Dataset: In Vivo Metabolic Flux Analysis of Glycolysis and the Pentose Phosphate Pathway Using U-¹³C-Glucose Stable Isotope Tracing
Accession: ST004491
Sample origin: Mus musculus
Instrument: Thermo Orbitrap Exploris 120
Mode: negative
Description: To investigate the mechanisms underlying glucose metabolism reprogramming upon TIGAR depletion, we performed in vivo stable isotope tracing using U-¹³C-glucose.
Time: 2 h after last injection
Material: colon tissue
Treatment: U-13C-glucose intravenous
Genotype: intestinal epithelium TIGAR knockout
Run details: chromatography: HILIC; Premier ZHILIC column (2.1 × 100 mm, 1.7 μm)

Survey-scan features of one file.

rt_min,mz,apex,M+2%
3.22,246.9211,2.4e5,-
3.22,168.9894,3.2e5,-
3.24,165.0339,1.5e6,6
3.25,141.0169,9.4e5,-
3.25,170.8332,8.6e5,-
3.25,129.0194,9.4e5,-
3.27,74.0247,3.2e5,-
3.27,154.9474,2.5e5,-
3.28,357.0264,5.2e5,-
3.28,262.0697,2.6e5,-
3.28,356.0286,2.3e5,-
3.28,194.9059,1.9e6,-
3.28,308.9376,7.3e5,69
3.28,163.0401,4.5e5,-
3.28,322.0783,3.8e5,16
3.29,74.0247,4.1e5,-
3.29,195.9058,3.0e5,-
3.29,116.0354,2.8e5,-
3.29,154.9474,2.6e5,-
3.29,158.9392,1.1e6,-
3.30,168.8362,5.2e5,-
3.31,254.0340,3.5e5,-
3.31,134.0472,2.6e5,-
3.31,141.0170,1.2e6,-
3.32,173.0091,2.5e5,-
3.33,158.9392,1.1e6,-
3.34,141.0170,1.3e6,-
3.34,160.9361,2.8e5,-
3.35,112.0518,4.5e5,-
3.35,189.8818,3.8e5,-
3.35,187.8847,6.9e5,-
3.36,162.8425,8.1e5,-
3.36,190.8593,3.3e5,-
3.36,144.8664,3.3e5,-
3.36,143.8949,2.7e5,-
3.36,210.9314,2.4e5,-
3.36,192.8563,2.3e5,-
3.36,360.0714,7.4e5,-
3.36,211.9292,6.9e5,31
3.36,135.8948,6.8e5,-
3.36,146.8635,2.4e5,-
3.36,173.8313,2.4e5,-
3.37,132.9002,5.5e5,-
3.38,153.8686,8.4e5,-
3.38,296.7052,6.4e5,-
3.38,293.7104,5.5e5,-
3.38,155.8656,4.9e5,-
3.38,189.8614,2.4e5,-
3.38,155.9110,1.2e6,-
3.38,294.7085,1.0e6,-
3.38,292.7121,9.7e5,-
3.38,174.8291,9.1e5,-
3.38,290.7155,5.7e5,-
3.38,295.7070,4.0e5,-
3.38,298.7020,2.9e5,-
3.38,291.7134,2.9e5,-
3.38,236.8044,2.3e5,-
3.39,132.9002,1.8e6,-
3.39,234.8023,4.8e5,-
3.39,236.7994,4.6e5,-
3.39,174.8271,4.5e5,-
3.39,230.8012,4.0e5,-
3.39,182.9301,3.3e5,-
3.39,232.8018,3.0e5,-
3.39,233.7998,2.8e5,-
3.39,233.8031,2.5e5,-
3.39,182.8615,7.8e5,-
3.39,238.9128,3.1e5,-
3.39,160.9356,2.9e5,-
3.40,155.9111,1.6e6,-
3.40,138.8901,5.1e5,-
3.40,255.8221,3.8e5,-
3.40,257.8192,3.6e5,-
3.40,176.8261,3.5e5,-
3.40,219.8454,3.2e5,-
3.40,197.8079,1.3e6,47
3.40,195.8108,8.9e5,-
3.40,178.8563,3.8e5,-
3.40,177.8600,1.4e6,-
3.40,157.9083,1.2e6,25
3.40,179.8571,6.1e5,-
3.40,154.9338,4.3e5,-
3.40,228.8036,2.9e5,-
3.41,203.0866,1.4e6,-
3.41,144.8697,1.1e6,-
3.41,176.8594,8.0e5,-
3.41,148.8638,4.5e5,-
3.41,184.8586,3.8e5,-
3.41,350.1092,3.5e5,-
3.41,120.0316,2.7e5,-
3.41,142.9986,6.7e5,-
3.41,110.8990,3.8e5,-
3.41,231.8028,3.3e5,-
3.41,156.9120,2.4e5,-
3.42,92.9280,1.9e6,-
3.42,146.8668,1.2e6,-
3.42,226.9964,1.3e6,-
3.42,173.0091,8.3e5,-
3.42,195.9059,3.0e5,-
3.42,208.9858,2.8e5,-
3.42,87.0087,2.8e5,-
3.42,223.0499,2.7e5,-
3.43,201.0709,6.0e5,-
3.43,129.0387,3.7e5,-
3.43,215.0328,5.9e5,-
3.44,221.0529,6.5e5,-
3.44,99.0088,5.6e5,-
3.44,111.0088,3.9e5,-
3.44,312.9084,3.3e5,-
3.44,198.9543,8.5e5,-
3.44,220.0931,6.3e5,-
3.44,218.0863,4.9e5,-
3.44,154.9157,2.3e5,-
3.44,217.0830,1.8e6,-
3.44,129.8930,1.2e6,-
3.44,167.0211,8.8e5,-
3.44,219.0897,4.3e5,-
3.44,219.0455,3.4e5,-
3.44,181.0718,3.0e5,-
3.45,217.0484,8.5e5,-
3.45,142.9729,2.8e5,-
3.46,162.8382,3.9e5,-
3.46,96.9696,3.4e5,-
3.46,838.0050,3.2e5,-
3.47,158.9391,1.1e6,-
3.47,99.9258,8.5e5,-
3.47,110.9260,3.5e5,-
3.47,91.0311,3.1e5,-
3.47,322.1144,1.5e6,-
3.48,337.0443,2.2e6,-
3.48,92.9280,1.3e6,-
3.48,165.8401,1.2e6,-
3.48,198.9543,9.3e5,-
3.48,140.9759,3.0e5,-
3.49,128.0353,1.2e6,-
3.49,132.9002,1.0e6,-
3.49,394.9902,7.7e5,45
3.49,176.8593,5.7e5,-
3.49,78.9590,2.6e5,-
3.49,197.9579,2.4e5,-
3.49,92.0345,1.2e6,-
3.49,130.0874,3.7e5,-
3.49,178.0720,3.3e5,-
3.49,80.9652,1.5e6,-
3.49,275.0539,1.1e6,43
3.49,160.8420,6.8e5,-
3.49,239.0773,6.1e5,-
3.49,82.9541,4.1e5,-
3.49,70.9461,3.5e5,-
3.49,149.0456,2.9e5,-
3.49,275.9353,2.6e5,-
3.50,191.0197,7.6e5,-
3.50,133.8871,4.4e5,-
3.50,116.0717,3.2e5,-
3.50,90.0278,5.9e5,-
3.50,91.0310,3.1e5,-
3.50,195.9761,2.3e5,-
3.51,92.9280,1.7e6,-
3.51,258.9210,5.2e5,-
3.51,166.9838,2.6e5,-
3.51,201.0255,1.4e6,-
3.51,176.8589,5.4e5,-
3.51,88.0404,4.8e5,-
3.51,306.0765,4.4e5,-
3.51,165.8425,4.3e5,-
3.51,114.0561,2.4e5,-
3.51,253.2173,2.3e5,-
3.52,131.8900,1.4e6,-
3.52,276.9316,8.2e5,-
3.52,165.8337,7.9e5,-
3.52,232.9247,3.4e5,-
3.52,94.9251,1.7e6,-
3.52,182.8616,9.8e5,-
3.52,116.0353,3.3e5,-
3.52,159.9393,3.1e5,-
3.53,174.8609,1.6e6,-
3.53,194.9058,1.6e6,-
3.53,137.8919,1.3e6,-
3.53,179.8601,8.5e5,-
3.53,182.8566,7.7e5,-
3.53,176.8593,7.2e5,-
3.53,98.9491,6.8e5,-
3.53,146.0459,6.1e5,-
3.53,108.9020,5.6e5,-
3.53,180.8558,5.3e5,-
3.53,152.9367,5.1e5,-
3.53,181.8572,3.9e5,-
3.53,96.9221,3.4e5,-
3.53,160.9356,2.3e5,-
3.53,170.8294,1.8e6,-
3.53,132.9002,1.8e6,-
3.53,178.8588,1.6e6,-
3.53,177.8600,1.6e6,-
3.53,228.9934,4.9e5,-
3.53,302.0552,4.7e5,-
3.53,74.0247,4.0e5,-
3.53,303.2330,3.2e5,-
3.53,159.9055,3.1e5,-
3.53,195.9058,2.5e5,-
3.54,155.9111,1.6e6,68
3.54,165.8327,5.3e5,-
3.54,236.7994,5.1e5,-
3.54,231.8028,3.2e5,-
3.54,91.0311,3.2e5,-
3.54,232.8017,2.9e5,-
3.54,305.2487,3.4e5,-
3.54,85.0043,3.3e5,-
3.54,224.8120,2.7e5,-
3.54,234.8024,4.4e5,-
3.54,172.8321,4.0e5,-
3.54,234.7987,3.5e5,-
3.54,230.8011,3.0e5,-
3.54,233.7998,2.7e5,-
3.55,172.8302,1.5e6,46
3.55,292.7120,8.7e5,-
3.55,153.8686,7.9e5,-
3.55,296.7054,6.7e5,-
3.55,155.8656,5.5e5,-
3.55,182.9301,4.2e5,-
3.55,298.7021,2.6e5,-
3.55,189.8614,2.5e5,-
3.55,294.7084,1.1e6,-
3.55,141.0169,8.1e5,-
3.55,293.7104,5.0e5,-
3.55,290.7155,3.6e5,-
3.55,295.7072,3.4e5,-
3.55,291.7134,3.0e5,-
3.56,135.8948,1.9e6,-
3.56,203.0231,5.4e5,-
3.56,187.8848,3.0e5,-
3.56,191.9838,4.3e5,-
3.57,190.8592,3.5e5,-
3.58,217.0030,1.1e6,-
3.58,191.9838,5.0e5,-
3.58,192.8563,2.9e5,-
3.58,176.9811,2.7e5,-
3.58,102.0560,2.6e5,-
3.58,168.8361,1.4e6,-
3.58,144.8664,3.9e5,-
3.58,146.8634,2.8e5,-
3.59,189.8818,4.4e5,-
3.59,187.8847,6.7e5,-
3.59,211.9292,6.6e5,-
3.59,210.9314,2.4e5,-
3.60,168.9894,3.5e5,-
3.60,143.8949,2.4e5,-
3.61,141.0170,1.0e6,-
3.61,202.0263,5.2e5,-
3.61,92.9280,4.3e5,-
3.62,265.1479,2.4e5,-
3.63,141.0169,1.3e6,-
3.63,217.0031,1.2e6,-
3.63,158.9391,7.2e5,-
3.63,116.9725,5.2e5,-
3.63,117.9287,3.1e5,-
3.63,236.9713,1.3e6,15
3.63,194.9059,9.4e5,-
3.63,191.9838,5.5e5,-
3.64,167.0132,3.3e5,-
3.65,129.0194,6.2e5,-
3.65,142.9986,4.5e5,-
3.65,441.2031,4.1e5,-
3.65,221.0529,4.0e5,-
3.65,215.0328,3.0e5,29
3.65,185.0220,2.0e6,2
3.65,92.0345,1.0e6,-
3.65,132.9464,3.7e5,-
3.65,85.0043,3.2e5,-
3.65,110.9853,2.6e5,-
3.66,134.0472,3.8e5,-
3.66,396.2180,3.2e5,-
3.66,179.0561,3.1e5,-
3.66,71.0139,2.6e5,-
3.66,208.1191,1.4e6,-
3.66,204.1241,4.6e5,-
3.66,119.0170,2.7e5,-
3.66,221.0307,2.7e5,-
3.67,141.0170,2.0e6,-
3.67,158.9889,1.9e6,-
3.67,157.9942,1.2e6,-
3.68,332.9529,4.9e5,-
3.68,630.9019,3.9e5,-
3.68,71.8755,3.8e5,-
3.68,982.7401,3.6e5,-
3.68,88.0404,3.5e5,-
3.68,430.9298,3.4e5,-
3.69,299.0025,7.9e5,-
3.69,92.0345,6.0e5,-
3.69,590.8319,2.4e5,-
3.69,141.0170,1.3e6,-
3.70,529.9045,1.2e6,24
3.70,1038.7835,9.7e5,-
3.70,1042.7809,2.7e5,-
3.70,650.8715,1.4e6,9
3.70,454.9175,9.2e5,-
3.70,356.9411,8.3e5,-
3.70,784.7880,7.3e5,-
3.70,506.8882,3.5e5,-
3.70,72.0975,3.4e5,-
3.70,142.9752,3.3e5,-
3.71,202.0788,1.8e6,-
3.71,748.8491,1.1e6,15
3.71,846.8262,9.5e5,15
3.71,71.8755,8.6e5,-
3.71,528.9067,5.3e5,-
3.71,82.7619,4.5e5,-
3.71,93.6484,2.3e5,-
3.71,1040.7819,6.6e5,-
3.71,944.8033,5.0e5,-
3.72,552.8944,8.8e5,-
3.72,203.0866,8.5e5,-
3.72,494.9566,6.5e5,-
3.72,786.7861,4.3e5,-
3.72,328.9005,2.6e5,-
3.72,604.8654,2.3e5,-
3.72,1039.7854,3.1e5,-
3.72,338.9291,2.9e5,-
3.72,882.7649,6.5e5,72
3.72,408.9113,3.9e5,-
3.72,201.0710,3.6e5,-
3.72,301.0003,2.3e5,-
3.73,588.8340,5.6e5,-
3.73,141.0169,1.7e6,-
3.73,396.9794,6.9e5,-
3.73,310.9344,4.5e5,-
3.73,496.9540,2.5e5,-
3.74,431.9275,1.1e6,-
3.74,333.9507,8.8e5,-
3.74,980.7413,4.4e5,-
3.74,728.8790,2.8e5,-
3.74,688.8089,4.0e5,-
3.76,112.0517,6.1e5,-
3.76,686.8110,8.4e5,-
3.76,434.9479,6.3e5,-
3.76,532.9250,3.5e5,-
3.76,223.0823,2.8e5,-
3.77,168.9894,3.6e5,-
3.77,336.9710,7.9e5,-
3.77,238.9939,5.0e5,-
3.79,141.0169,2.2e6,-
3.80,88.0404,6.0e5,-
3.80,119.0170,3.1e5,-
3.80,168.9893,3.9e5,-
3.81,208.1190,1.7e6,1
3.81,221.0307,4.1e5,8
3.81,164.0928,2.4e5,-
3.83,112.0517,6.0e5,-
3.83,208.1190,1.9e6,-
3.83,204.1241,5.3e5,-
3.83,119.0170,3.7e5,-
3.84,134.0472,3.4e5,-
3.84,211.0823,2.6e5,-
3.85,129.0193,3.9e5,-
3.85,396.2180,3.4e5,-
3.85,112.0517,5.9e5,-
3.86,236.9713,1.4e6,-
3.86,201.1245,3.6e5,-
3.86,87.0087,3.4e5,-
3.87,236.9768,3.4e5,-
3.87,98.9491,2.9e5,-
3.88,242.0435,1.2e6,-
3.88,173.0568,1.3e6,8
3.88,441.2031,4.4e5,-
3.89,191.9838,5.1e5,-
3.89,85.0043,3.8e5,-
3.89,137.0357,2.4e5,-
3.90,112.0517,5.4e5,-
3.90,191.0197,3.3e5,-
3.90,142.9986,2.5e5,-
3.91,166.0292,1.0e6,-
3.91,99.0087,2.3e5,-
3.92,154.9474,3.2e5,-
3.92,168.9894,3.7e5,-
3.93,173.0092,4.9e5,-
3.94,350.1092,1.8e6,8
3.94,300.0395,9.6e5,6
3.94,179.0561,8.7e5,-
3.94,87.0087,8.3e5,-
3.94,142.9986,8.0e5,-
3.94,261.0286,2.5e5,-
3.94,92.0345,5.8e5,-
3.94,112.0517,5.8e5,-
3.94,99.0087,3.3e5,-
3.95,105.0193,2.0e6,5
3.95,145.0143,9.8e5,-
3.95,238.9688,2.3e5,-
3.95,103.0037,9.1e5,-
3.95,191.0197,6.1e5,-
3.95,146.0823,1.5e6,-
3.95,129.0194,1.3e6,-
3.95,220.1191,4.5e5,-
3.95,108.0294,4.4e5,-
3.95,277.9843,2.3e5,-
3.96,217.0030,8.3e5,-
3.96,173.0092,5.6e5,-
3.96,147.0299,5.6e5,-
3.96,191.9838,5.4e5,-
3.96,85.0295,2.9e5,-
3.96,179.0561,1.1e6,-
3.96,130.0510,7.1e5,-
